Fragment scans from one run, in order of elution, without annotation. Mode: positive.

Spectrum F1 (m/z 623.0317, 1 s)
mz = [393.9743,413.9707,477.9903,540.0015,558.0196,623.0264];
h = [21,18,18,66,19,100];

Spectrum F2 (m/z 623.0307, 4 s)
mz = [331.9495,540.0054,623.0313];
h = [22,73,100];

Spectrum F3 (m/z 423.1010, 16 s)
mz = [185.0587,203.0710,204.0722,365.1373,366.1391,367.1445];
h = [24,87,6,100,14,2];

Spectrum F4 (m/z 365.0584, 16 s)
mz = [185.0185,203.0262,204.0309,365.0566];
h = [16,100,8,23];

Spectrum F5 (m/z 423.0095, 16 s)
mz = [185.0179,186.0200,203.0266,204.0313,365.0575,366.0598,367.0591];
h = [32,3,100,6,91,12,5];

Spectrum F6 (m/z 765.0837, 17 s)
mz = [365.0581,366.0617,381.0269,423.0088,424.0106,425.0077];
h = [100,14,2,19,3,5];

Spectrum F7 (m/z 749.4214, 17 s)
mz = [116.0943,158.0979,365.0591,381.0265,573.3341,574.3367,591.3456,592.3484,593.3518,749.4193];
h = [11,34,39,5,19,5,100,32,8,85];

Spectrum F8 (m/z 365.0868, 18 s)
mz = [185.0332,186.0379,203.0420,204.0459,365.0871];
h = [17,2,100,8,38];

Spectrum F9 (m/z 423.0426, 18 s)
mz = [185.0339,203.0417,204.0453,244.0686,365.0868,366.0907];
h = [38,100,8,3,95,7];

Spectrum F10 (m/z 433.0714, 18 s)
mz = [104.9957,185.0331,203.0425,204.0437,365.0875,366.0941];
h = [4,17,79,7,100,13];

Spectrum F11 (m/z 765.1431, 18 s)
mz = [365.0863,366.0909,367.0927,423.0420,424.0456,425.0393];
h = [100,13,3,21,3,7];

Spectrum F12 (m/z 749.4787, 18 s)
mz = [116.1029,158.1100,203.0412,365.0854,366.0923,381.0606,573.3785,591.3926,592.3918,749.4775];
h = [12,20,7,100,16,15,16,33,13,44];

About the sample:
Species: Homo sapiens
MS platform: maXis
Preparation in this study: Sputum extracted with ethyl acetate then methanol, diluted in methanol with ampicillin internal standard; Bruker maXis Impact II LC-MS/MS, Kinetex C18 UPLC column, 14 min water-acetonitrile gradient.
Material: sputum
Extract: ethyl acetate and methanol
Clinical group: cystic fibrosis
Method: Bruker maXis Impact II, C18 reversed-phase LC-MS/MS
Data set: Longitudinal CF Sputum Samples
